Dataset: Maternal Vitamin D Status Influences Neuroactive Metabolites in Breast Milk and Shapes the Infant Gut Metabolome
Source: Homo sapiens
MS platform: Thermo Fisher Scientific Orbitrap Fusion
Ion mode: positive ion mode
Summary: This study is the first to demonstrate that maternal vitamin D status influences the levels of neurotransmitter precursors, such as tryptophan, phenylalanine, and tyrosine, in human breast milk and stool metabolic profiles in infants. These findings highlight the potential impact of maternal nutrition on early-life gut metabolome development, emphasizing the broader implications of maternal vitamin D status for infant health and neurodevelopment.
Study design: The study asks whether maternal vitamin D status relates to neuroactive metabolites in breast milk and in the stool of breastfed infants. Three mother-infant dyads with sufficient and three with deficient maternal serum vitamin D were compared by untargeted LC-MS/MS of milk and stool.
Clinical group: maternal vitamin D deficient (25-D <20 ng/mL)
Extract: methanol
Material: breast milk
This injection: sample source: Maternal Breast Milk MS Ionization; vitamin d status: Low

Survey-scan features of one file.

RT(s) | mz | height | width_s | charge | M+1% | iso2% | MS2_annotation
85 | 129.055 | 1.3e5 | 5 | - | - | - |
87 | 104.107 | 4.8e5 | 10 | - | - | - | C5H14NO [M]+
88 | 371.329 | 1.0e5 | 8 | - | - | - |
90 | 163.116 | 1.2e5 | 12 | 1 | 8 | - |
91 | 162.112 | 1.6e6 | 11 | - | - | - | C7H16NO3+
91 | 114.066 | 2.5e5 | 11 | 1 | 4 | - |
93 | 129.055 | 1.6e5 | 15 | - | - | - |
95 | 241.031 | 1.8e5 | 8 | 1 | 8 | 9 | C6H13N2O4S2+
96 | 200.044 | 1.0e5 | 6 | 2 | 14 | - |
97 | 381.078 | 3.3e6 | 6 | 1 | 12 | 6 |
97 | 365.105 | 1.3e6 | 6 | 1 | 14 | 2 |
97 | 362.097 | 3.4e5 | 7 | 2 | 29 | - |
97 | 354.108 | 3.3e5 | 6 | 2 | 35 | - |
97 | 211.552 | 2.0e5 | 5 | 2 | 16 | - |
97 | 191.039 | 1.2e5 | 7 | 2 | 15 | - |
97 | 525.165 | 1.6e5 | 6 | 2 | 50 | - |
97 | 443.048 | 1.4e5 | 7 | 1 | 18 | 14 |
98 | 147.076 | 4.4e5 | 10 | 1 | 6 | 2 |
98 | 448.166 | 3.2e5 | 8 | 1 | 18 | 3 |
98 | 541.140 | 2.4e5 | 7 | 2 | 38 | - |
98 | 418.155 | 1.7e5 | 8 | 1 | 16 | - |
98 | 533.154 | 1.6e5 | 7 | 2 | 43 | - |
98 | 222.029 | 1.1e5 | 7 | - | - | - |
99 | 184.073 | 6.5e6 | 3 | - | - | - |
100 | 130.050 | 6.4e5 | 12 | 1 | 6 | - |
100 | 432.171 | 4.6e5 | 12 | 1 | 17 | 4 |
100 | 489.192 | 3.6e5 | 10 | 1 | 19 | 4 |
100 | 462.181 | 1.8e5 | 10 | 1 | 18 | - | C16H32NO14+
100 | 526.189 | 1.3e5 | 12 | - | - | - |
100 | 490.176 | 1.9e6 | 13 | 1 | 20 | 4 |
100 | 148.060 | 1.6e6 | 12 | 1 | 5 | 1 |
101 | 132.077 | 7.0e5 | 10 | 1 | 5 | - |
102 | 184.073 | 8.7e6 | 3 | 1 | 5 | 1 |
104 | 258.110 | 6.4e6 | 12 | 1 | 8 | 1 | C8H21NO6P+
105 | 388.181 | 8.7e5 | 19 | 1 | 16 | - |
105 | 505.176 | 1.8e5 | 17 | 1 | 22 | 6 |
105 | 181.071 | 1.3e5 | 8 | - | - | - |
105 | 649.217 | 1.0e5 | 19 | - | - | - |
106 | 360.150 | 4.1e5 | 38 | - | - | - |
106 | 345.128 | 2.2e5 | 26 | - | - | - |
106 | 386.165 | 1.2e5 | 19 | - | - | - |
106 | 327.117 | 2.0e5 | 26 | - | - | - |
106 | 289.092 | 1.9e5 | 27 | 1 | 20 | - | C12H17O8+
106 | 146.053 | 1.4e5 | 19 | - | - | - |
107 | 127.039 | 9.4e5 | 26 | 1 | 7 | - |
107 | 307.102 | 1.7e5 | 27 | 1 | 16 | - | C12H19O9+
109 | 325.112 | 1.2e7 | 27 | 1 | 12 | - |
109 | 343.123 | 1.1e7 | 27 | 1 | 12 | - |
109 | 163.060 | 4.1e6 | 26 | 1 | 6 | 1 |
109 | 145.049 | 2.2e6 | 13 | - | - | - | C6H9O4+
109 | 204.123 | 5.6e5 | 3 | - | - | - |
109 | 271.081 | 2.0e5 | 27 | 1 | 18 | - |
109 | 181.071 | 1.3e5 | 3 | - | - | - |
109 | 403.156 | 1.0e5 | 13 | - | - | - |
110 | 204.123 | 6.9e5 | 2 | 1 | 11 | - | C9H18NO4+
110 | 116.071 | 1.1e5 | 13 | - | - | - |
111 | 129.055 | 1.4e5 | 11 | - | - | - |
116 | 129.055 | 1.5e5 | 5 | - | - | - |
119 | 506.207 | 1.3e5 | 33 | - | - | - |
119 | 489.181 | 1.0e6 | 11 | 1 | 17 | 2 |
119 | 309.118 | 5.8e5 | 13 | 1 | 13 | 2 |
119 | 471.170 | 4.9e5 | 14 | 1 | 22 | 5 |
119 | 181.071 | 1.1e5 | 12 | 1 | 7 | - |
119 | 273.097 | 1.0e5 | 14 | - | - | - |
120 | 118.086 | 1.5e5 | 8 | 1 | 6 | - |
121 | 512.197 | 1.7e5 | 10 | 1 | 25 | - |
121 | 460.202 | 2.3e5 | 7 | 1 | 22 | - | C17H34NO13+
125 | 418.192 | 1.1e5 | 13 | - | - | - |
126 | 542.141 | 1.2e5 | 13 | 2 | 40 | - |
126 | 370.083 | 5.2e5 | 17 | 2 | 32 | - |
126 | 371.083 | 2.3e5 | 17 | - | - | - |
127 | 362.097 | 1.9e5 | 14 | 2 | 26 | - |
132 | 442.040 | 1.2e5 | 32 | - | - | - |
132 | 443.112 | 1.0e5 | 32 | 1 | 48 | 18 |
136 | 172.977 | 1.3e5 | 27 | - | - | - |
145 | 310.113 | 1.8e5 | 12 | 1 | 13 | - | C11H20NO9+
166 | 129.055 | 1.7e5 | 50 | - | - | - |
166 | 371.329 | 1.1e5 | 4 | - | - | - |
169 | 129.055 | 1.7e5 | 40 | - | - | - |
170 | 635.221 | 2.3e5 | 18 | 1 | 30 | 6 |
171 | 634.217 | 7.9e5 | 19 | - | - | - | C23H40NO19+
173 | 512.197 | 1.2e5 | 11 | 1 | 22 | - |
173 | 443.048 | 1.1e5 | 54 | - | - | - |
176 | 344.573 | 1.1e5 | 16 | 2 | 27 | - |
177 | 454.155 | 3.7e5 | 11 | 1 | 19 | 4 | C17H28NO13+
177 | 292.103 | 1.0e5 | 11 | 1 | 14 | - |
184 | 169.036 | 2.9e5 | 10 | - | - | - |
188 | 370.083 | 1.6e5 | 51 | 2 | 30 | - |
195 | 182.081 | 1.2e5 | 17 | - | - | - |
206 | 132.102 | 1.8e5 | 20 | - | - | - | C6H14NO2+
211 | 129.055 | 1.6e5 | 6 | - | - | - |
218 | 129.055 | 1.7e5 | 13 | - | - | - |
218 | 291.951 | 1.4e5 | 38 | 1 | 8 | - |
230 | 371.301 | 1.0e5 | 9 | 1 | 22 | - |
232 | 129.055 | 1.6e5 | 6 | - | - | - | C6H9O3+
234 | 129.055 | 1.6e5 | 2 | - | - | - |
235 | 129.055 | 1.7e5 | 5 | - | - | - |
240 | 129.055 | 1.7e5 | 5 | - | - | - |
245 | 129.055 | 1.7e5 | 2 | - | - | - |
258 | 129.055 | 1.6e5 | 2 | - | - | - |
272 | 129.055 | 1.6e5 | 6 | - | - | - |
282 | 645.725 | 2.0e5 | 23 | 2 | 55 | - |
285 | 129.055 | 1.6e5 | 3 | - | - | - |
287 | 129.055 | 1.7e5 | 3 | - | - | - |
295 | 129.055 | 1.6e5 | 5 | - | - | - |
310 | 129.055 | 1.6e5 | 5 | - | - | - |
315 | 129.055 | 1.6e5 | 6 | - | - | - |
322 | 129.055 | 1.7e5 | 2 | - | - | - |
325 | 129.055 | 1.6e5 | 7 | - | - | - |
337 | 129.055 | 1.7e5 | 9 | - | - | - |
339 | 129.055 | 1.6e5 | 3 | - | - | - |
344 | 129.055 | 1.7e5 | 7 | - | - | - |
351 | 129.055 | 1.6e5 | 5 | - | - | - |
354 | 129.055 | 1.6e5 | 4 | - | - | - |
357 | 129.055 | 1.5e5 | 3 | - | - | - |
373 | 129.055 | 1.6e5 | 3 | - | - | - |
375 | 141.959 | 2.5e5 | 397 | - | - | - |
375 | 129.055 | 1.6e5 | 4 | - | - | - |
384 | 129.055 | 1.6e5 | 3 | - | - | - |
387 | 129.055 | 1.6e5 | 4 | - | - | - |
394 | 129.055 | 1.6e5 | 2 | - | - | - |
397 | 129.055 | 1.5e5 | 3 | - | - | - |
402 | 166.086 | 1.9e5 | 17 | - | - | - | C9H12NO2+
412 | 129.055 | 1.6e5 | 3 | - | - | - |
416 | 129.055 | 1.5e5 | 4 | - | - | - |
419 | 129.055 | 1.6e5 | 2 | - | - | - |
422 | 129.055 | 1.5e5 | 5 | - | - | - |
427 | 129.055 | 1.5e5 | 2 | - | - | - |
434 | 129.055 | 1.6e5 | 7 | - | - | - |
441 | 129.055 | 1.6e5 | 7 | - | - | - |
449 | 129.055 | 1.6e5 | 10 | - | - | - |
462 | 129.055 | 1.5e5 | 3 | - | - | - |
465 | 129.055 | 1.5e5 | 2 | - | - | - |
467 | 129.055 | 1.6e5 | 5 | - | - | - |
471 | 129.055 | 1.6e5 | 8 | - | - | - |
481 | 129.055 | 1.6e5 | 4 | - | - | - |
491 | 129.055 | 1.5e5 | 3 | - | - | - |
493 | 129.055 | 1.5e5 | 2 | - | - | - |
498 | 129.055 | 1.6e5 | 6 | - | - | - |
502 | 129.055 | 1.5e5 | 9 | - | - | - |
509 | 129.055 | 1.4e5 | 4 | - | - | - |
514 | 129.055 | 1.5e5 | 6 | - | - | - |
519 | 129.055 | 1.5e5 | 3 | - | - | - |
523 | 129.055 | 1.5e5 | 7 | - | - | - |
530 | 129.055 | 1.4e5 | 2 | - | - | - |
541 | 179.093 | 1.4e5 | 151 | - | - | - | C8H11N4O+
547 | 129.055 | 1.4e5 | 5 | - | - | - |
550 | 129.055 | 1.4e5 | 6 | - | - | - |
556 | 129.055 | 1.4e5 | 3 | - | - | - |
557 | 129.055 | 1.4e5 | 4 | - | - | - |
562 | 129.055 | 1.4e5 | 2 | - | - | - |
569 | 129.055 | 1.4e5 | 9 | - | - | - |
571 | 220.118 | 2.3e5 | 8 | 1 | 10 | - | pantothenic acid, C9H17NO5 [M+H]+
576 | 188.071 | 1.2e5 | 8 | 1 | 15 | - |
577 | 205.097 | 1.3e5 | 8 | 1 | 13 | - |
577 | 240.181 | 1.3e5 | 29 | - | - | - |
578 | 129.055 | 1.4e5 | 3 | - | - | - |
580 | 113.964 | 4.0e5 | 286 | - | - | - |
581 | 129.055 | 1.4e5 | 3 | - | - | - |
584 | 129.055 | 1.3e5 | 2 | - | - | - |
586 | 152.071 | 2.5e5 | 9 | 1 | 8 | - | C8H10NO2+
591 | 129.055 | 1.4e5 | 7 | - | - | - |
593 | 129.055 | 1.3e5 | 3 | - | - | - |
598 | 416.373 | 3.6e5 | 515 | 1 | 28 | - |
600 | 129.055 | 1.3e5 | 3 | - | - | - |
602 | 129.055 | 1.3e5 | 2 | - | - | - |
614 | 129.055 | 1.3e5 | 17 | - | - | - |
620 | 186.956 | 3.3e5 | 121 | - | - | - |
622 | 239.149 | 5.7e5 | 12 | 1 | 11 | - |
622 | 284.207 | 5.9e5 | 11 | 1 | 13 | - |
622 | 181.072 | 2.0e5 | 8 | - | - | - |
626 | 129.055 | 1.3e5 | 2 | - | - | - |
630 | 129.055 | 1.3e5 | 4 | - | - | - |
635 | 129.055 | 1.4e5 | 7 | - | - | - |
640 | 129.055 | 1.3e5 | 2 | - | - | - |
643 | 158.961 | 3.7e5 | 118 | - | - | - |
644 | 129.055 | 1.4e5 | 6 | - | - | - |
652 | 129.055 | 1.3e5 | 7 | - | - | - |
653 | 300.202 | 2.5e5 | 10 | 1 | 14 | - | C12H26O7 [M+NH4]+
653 | 328.233 | 6.6e5 | 10 | 1 | 15 | - |
653 | 283.175 | 6.1e5 | 9 | 1 | 13 | 1 |
656 | 129.055 | 1.3e5 | 6 | - | - | - |
660 | 129.055 | 1.2e5 | 5 | - | - | - |
668 | 129.055 | 1.3e5 | 9 | - | - | - |
673 | 154.990 | 2.2e5 | 108 | - | - | - |
674 | 113.964 | 4.0e5 | 23 | 1 | 3 | 29 |
674 | 147.065 | 1.1e5 | 218 | - | - | - |
675 | 186.956 | 4.3e5 | 53 | - | - | - |
675 | 372.259 | 9.0e5 | 7 | 1 | 16 | 2 |
675 | 344.228 | 6.2e5 | 8 | 1 | 16 | 2 | C14H30O8 [M+NH4]+
676 | 327.201 | 7.5e5 | 8 | 1 | 17 | - | C14H30O8 [M+H]+
676 | 113.964 | 3.9e5 | 3 | 1 | 3 | - |
676 | 128.951 | 1.5e5 | 568 | - | - | - |
677 | 371.328 | 1.1e5 | 10 | - | - | - |
678 | 371.330 | 1.3e5 | 2 | - | - | - |
679 | 113.964 | 4.2e5 | 53 | - | - | - |
679 | 182.985 | 1.1e5 | 694 | - | - | - |
683 | 195.088 | 6.4e5 | 9 | 1 | 9 | - |
683 | 182.190 | 2.5e5 | 9 | 1 | 15 | - |
685 | 129.055 | 1.3e5 | 4 | - | - | - |
689 | 129.055 | 1.2e5 | 3 | - | - | - |
692 | 129.055 | 1.2e5 | 4 | - | - | - |
694 | 388.254 | 4.8e5 | 9 | 1 | 18 | - |
695 | 371.227 | 4.7e5 | 9 | 1 | 21 | 3 |
695 | 416.285 | 4.7e5 | 8 | 1 | 20 | 3 |
695 | 129.055 | 1.2e5 | 2 | - | - | - |
702 | 195.088 | 1.6e5 | 630 | - | - | - |
703 | 129.055 | 1.3e5 | 6 | - | - | - |
707 | 129.055 | 1.3e5 | 3 | - | - | - |
711 | 415.253 | 4.5e5 | 9 | 1 | 19 | 3 |
712 | 432.280 | 4.4e5 | 10 | 1 | 21 | 4 |
712 | 460.311 | 3.2e5 | 9 | 1 | 25 | 4 |
713 | 129.055 | 1.3e5 | 6 | - | - | - |
718 | 129.055 | 1.3e5 | 4 | - | - | - |
719 | 186.956 | 4.0e5 | 5 | - | - | - |
721 | 129.055 | 1.2e5 | 2 | - | - | - |
724 | 476.306 | 3.8e5 | 8 | 1 | 24 | 5 |
724 | 459.279 | 3.7e5 | 9 | 1 | 23 | 5 |
724 | 504.337 | 2.8e5 | 8 | 1 | 25 | 4 |
728 | 129.055 | 1.2e5 | 4 | - | - | - |
735 | 129.055 | 1.2e5 | 7 | - | - | - |
735 | 205.079 | 1.7e5 | 9 | - | - | - |
738 | 503.306 | 2.7e5 | 9 | 1 | 26 | 5 |
738 | 520.332 | 3.2e5 | 9 | 1 | 27 | 4 | C22H50NO12+
738 | 548.363 | 2.2e5 | 8 | 1 | 25 | 5 |
739 | 186.956 | 3.9e5 | 11 | - | - | - |
739 | 129.055 | 1.2e5 | 3 | - | - | - |
741 | 113.964 | 3.5e5 | 34 | - | - | - |
742 | 129.055 | 1.2e5 | 4 | - | - | - |
746 | 200.143 | 1.0e5 | 8 | 1 | 16 | - |
749 | 564.358 | 1.8e5 | 9 | 1 | 28 | 6 | C24H54NO13+
749 | 592.389 | 1.1e5 | 9 | 1 | 32 | 7 |
750 | 547.332 | 1.7e5 | 9 | 1 | 26 | 7 |
758 | 129.055 | 1.2e5 | 2 | - | - | - |
761 | 186.956 | 4.1e5 | 20 | - | - | - |
761 | 608.384 | 1.1e5 | 9 | - | - | - |
766 | 129.055 | 1.1e5 | 2 | - | - | - |
770 | 129.055 | 1.1e5 | 4 | - | - | - |
772 | 179.064 | 1.7e5 | 14 | - | - | - |
773 | 129.055 | 1.1e5 | 4 | - | - | - |
773 | 222.185 | 3.1e5 | 8 | 1 | 16 | - | C14H24NO+
775 | 167.070 | 4.0e5 | 7 | 1 | 10 | - | C9H11O3+
779 | 186.956 | 4.1e5 | 5 | - | - | - |
780 | 129.055 | 1.1e5 | 3 | - | - | - |
782 | 129.055 | 1.1e5 | 2 | - | - | - |
784 | 113.964 | 3.4e5 | 77 | - | - | - |
785 | 129.055 | 1.2e5 | 5 | - | - | - |
789 | 186.956 | 4.0e5 | 10 | - | - | - |
791 | 129.055 | 1.2e5 | 11 | - | - | - |
795 | 186.956 | 4.1e5 | 4 | - | - | - |
797 | 251.185 | 1.2e5 | 18 | - | - | - |
798 | 186.956 | 4.1e5 | 3 | - | - | - |
800 | 129.055 | 1.2e5 | 3 | - | - | - |
806 | 128.107 | 1.1e5 | 21 | - | - | - |
812 | 129.055 | 1.2e5 | 5 | - | - | - |
819 | 129.055 | 1.2e5 | 4 | - | - | - |
822 | 129.055 | 1.2e5 | 4 | - | - | - |
829 | 129.055 | 1.1e5 | 3 | - | - | - |
836 | 129.055 | 1.1e5 | 3 | - | - | - |
837 | 130.123 | 1.2e5 | 10 | - | - | - |
839 | 129.055 | 1.2e5 | 4 | - | - | - |
839 | 186.956 | 4.1e5 | 6 | - | - | - |
841 | 113.964 | 3.0e5 | 9 | - | - | - |
841 | 129.055 | 1.1e5 | 2 | - | - | - |
847 | 129.055 | 1.2e5 | 6 | - | - | - |
848 | 186.956 | 4.0e5 | 12 | - | - | - |
854 | 129.055 | 1.2e5 | 4 | - | - | - |
857 | 129.055 | 1.1e5 | 3 | - | - | - |
860 | 113.964 | 3.0e5 | 18 | - | - | - |
861 | 129.055 | 1.1e5 | 5 | - | - | - |
864 | 129.055 | 1.2e5 | 4 | - | - | - |
864 | 309.227 | 1.4e5 | 14 | 1 | 18 | - |
869 | 113.964 | 3.0e5 | 2 | - | - | - |
869 | 129.055 | 1.2e5 | 3 | - | - | - |
873 | 183.078 | 1.0e6 | 8 | 1 | 6 | - | C6H15O4P [M+H]+
873 | 155.047 | 1.4e5 | 8 | - | - | - |
874 | 186.956 | 4.1e5 | 17 | - | - | - |
875 | 129.055 | 1.1e5 | 5 | - | - | - |
876 | 113.964 | 3.0e5 | 74 | - | - | - |
882 | 129.055 | 1.2e5 | 11 | - | - | - |
885 | 186.956 | 4.3e5 | 22 | - | - | - |
888 | 171.149 | 3.7e5 | 11 | 1 | 11 | - |
890 | 129.055 | 1.1e5 | 2 | - | - | - |
895 | 148.087 | 1.7e5 | 14 | 1 | 9 | - |
895 | 129.055 | 1.1e5 | 13 | - | - | - |
906 | 251.164 | 1.5e5 | 8 | 1 | 17 | - | C15H23O3+
907 | 186.956 | 4.1e5 | 7 | - | - | - |
907 | 129.055 | 1.1e5 | 6 | - | - | - |
910 | 186.956 | 4.2e5 | 5 | - | - | - |
912 | 129.055 | 1.1e5 | 3 | - | - | - |
916 | 186.956 | 4.2e5 | 10 | - | - | - |
918 | 154.990 | 2.8e5 | 255 | - | - | - |
921 | 129.055 | 1.1e5 | 2 | - | - | - |
923 | 129.055 | 1.1e5 | 3 | - | - | - |
926 | 186.956 | 4.1e5 | 28 | - | - | - |
929 | 136.022 | 1.8e6 | 6 | - | - | - |
931 | 129.055 | 1.1e5 | 5 | - | - | - |
937 | 136.021 | 7.4e6 | 5 | - | - | - |
938 | 129.055 | 1.0e5 | 4 | - | - | - |
939 | 129.055 | 1.0e5 | 2 | - | - | - |
942 | 144.138 | 2.3e5 | 10 | 1 | 9 | - |
942 | 257.034 | 1.9e5 | 9 | 1 | 10 | - |
942 | 129.055 | 1.0e5 | 3 | - | - | - |
943 | 136.021 | 1.0e7 | 2 | 1 | 7 | 4 |
949 | 136.021 | 7.5e6 | 4 | - | - | - |
950 | 230.248 | 1.1e5 | 7 | 1 | 16 | - |
953 | 136.021 | 6.0e6 | 7 | - | - | - |
953 | 129.055 | 1.1e5 | 4 | - | - | - |
956 | 113.964 | 2.7e5 | 13 | - | - | - |
957 | 129.055 | 1.0e5 | 2 | - | - | - |
959 | 136.021 | 3.5e6 | 7 | 1 | 6 | - |
963 | 186.956 | 4.1e5 | 12 | - | - | - |
967 | 129.055 | 1.1e5 | 5 | - | - | - |
969 | 136.022 | 2.2e6 | 19 | - | - | - |
969 | 186.956 | 4.2e5 | 7 | - | - | - |
971 | 337.198 | 2.7e5 | 8 | 1 | 16 | - |
972 | 154.990 | 2.9e5 | 257 | - | - | - |
977 | 115.964 | 1.1e5 | 171 | - | - | - |
978 | 129.055 | 1.1e5 | 5 | - | - | - |
983 | 129.055 | 1.0e5 | 3 | - | - | - |
984 | 186.956 | 4.1e5 | 9 | - | - | - |
986 | 221.074 | 1.0e5 | 9 | 1 | 15 | 4 |
989 | 129.055 | 1.1e5 | 8 | - | - | - |
989 | 186.956 | 3.9e5 | 10 | - | - | - |
989 | 139.075 | 1.7e5 | 14 | - | - | - |
998 | 129.055 | 1.0e5 | 9 | - | - | - |
999 | 303.058 | 2.5e5 | 63 | - | - | - |
1008 | 191.164 | 3.3e6 | 9 | 1 | 11 | 1 | C10H23O3+
1008 | 173.154 | 3.2e5 | 9 | 1 | 10 | - |
1008 | 115.112 | 3.0e5 | 9 | 1 | 7 | - | C7H15O+
1008 | 236.222 | 1.9e5 | 12 | 1 | 13 | - |
1009 | 213.146 | 2.1e6 | 10 | 1 | 10 | 1 |
1009 | 290.081 | 2.0e5 | 10 | 1 | 9 | - |
1013 | 186.956 | 4.2e5 | 15 | - | - | - |
1015 | 129.055 | 1.0e5 | 36 | - | - | - |
1017 | 186.956 | 4.8e5 | 5 | - | - | - |
1018 | 113.964 | 2.4e5 | 29 | - | - | - |
1023 | 111.020 | 2.8e5 | 189 | - | - | - |
1023 | 186.956 | 4.7e5 | 6 | - | - | - |
1027 | 186.956 | 4.8e5 | 4 | - | - | - |
1030 | 186.956 | 4.8e5 | 3 | - | - | - |
1033 | 186.956 | 4.9e5 | 4 | - | - | - |
1038 | 186.956 | 4.7e5 | 3 | - | - | - |
1040 | 186.956 | 4.8e5 | 6 | - | - | - |
1043 | 129.055 | 1.1e5 | 17 | - | - | - |
1046 | 113.964 | 2.3e5 | 28 | - | - | - |
1046 | 186.956 | 4.6e5 | 3 | - | - | - |
1048 | 115.964 | 1.1e5 | 400 | - | - | - |
1052 | 186.956 | 5.0e5 | 7 | - | - | - |
1054 | 158.961 | 4.6e5 | 557 | - | - | - |
1055 | 129.055 | 1.1e5 | 8 | - | - | - |
1057 | 186.956 | 5.0e5 | 7 | - | - | - |
1057 | 192.138 | 1.5e5 | 8 | 1 | 12 | - | C12H18NO+
1064 | 181.122 | 1.6e5 | 10 | 1 | 12 | - |
1064 | 129.055 | 1.0e5 | 2 | - | - | - |
1070 | 186.956 | 4.9e5 | 8 | - | - | - |
1070 | 111.020 | 3.1e5 | 59 | - | - | - |
1071 | 129.055 | 1.1e5 | 11 | - | - | - |
1076 | 156.991 | 1.6e5 | 714 | - | - | - |
1077 | 113.964 | 2.2e5 | 22 | - | - | - |
1079 | 129.055 | 1.0e5 | 4 | - | - | - |
1079 | 186.956 | 4.7e5 | 3 | - | - | - |
1081 | 186.956 | 4.8e5 | 3 | - | - | - |
1084 | 186.956 | 4.6e5 | 2 | - | - | - |
1086 | 129.055 | 1.1e5 | 15 | - | - | - |
1087 | 186.956 | 4.7e5 | 4 | - | - | - |
1087 | 158.154 | 3.3e5 | 10 | 1 | 9 | - |
1091 | 186.956 | 4.8e5 | 5 | - | - | - |
1091 | 139.988 | 2.7e5 | 320 | - | - | - |
1093 | 111.020 | 3.2e5 | 13 | - | - | - |
1093 | 169.977 | 1.8e5 | 653 | 1 | 4 | - |
1095 | 186.956 | 4.7e5 | 2 | - | - | - |
1097 | 113.964 | 2.0e5 | 52 | - | - | - |
1102 | 111.020 | 3.2e5 | 9 | - | - | - |
1103 | 186.956 | 4.9e5 | 6 | - | - | - |
1103 | 249.206 | 1.3e5 | 10 | 1 | 15 | - | C13H29O4+
1105 | 186.956 | 4.9e5 | 4 | - | - | - |
1109 | 186.956 | 5.0e5 | 5 | - | - | - |
1109 | 294.751 | 1.4e5 | 12 | 2 | 36 | - |
1111 | 111.020 | 3.3e5 | 8 | - | - | - |
1114 | 112.018 | 1.4e5 | 494 | - | - | - |
1115 | 129.055 | 1.0e5 | 9 | - | - | - |
1116 | 186.956 | 4.8e5 | 6 | - | - | - |
1116 | 129.055 | 1.1e5 | 6 | - | - | - |
1118 | 111.020 | 3.2e5 | 3 | - | - | - |
1126 | 129.055 | 1.0e5 | 7 | - | - | - |
1129 | 393.297 | 2.3e5 | 59 | 1 | 26 | 3 |
1130 | 285.066 | 3.8e5 | 12 | 1 | 12 | - |
1131 | 383.175 | 3.3e5 | 9 | 1 | 24 | - |
1131 | 283.095 | 1.1e5 | 10 | 1 | 13 | 39 |
1133 | 129.055 | 1.1e5 | 10 | - | - | - |
1135 | 139.988 | 2.7e5 | 44 | - | - | - |
1136 | 111.020 | 3.4e5 | 31 | - | - | - |
1139 | 136.022 | 2.4e5 | 143 | - | - | - | C7H6NS+
1149 | 113.964 | 1.7e5 | 53 | 1 | 3 | - |
1153 | 111.020 | 3.5e5 | 2 | - | - | - |
1153 | 190.134 | 1.7e5 | 11 | - | - | - |
1154 | 186.956 | 4.5e5 | 4 | - | - | - |
1155 | 129.055 | 1.1e5 | 16 | - | - | - |
1156 | 139.988 | 2.7e5 | 99 | - | - | - |
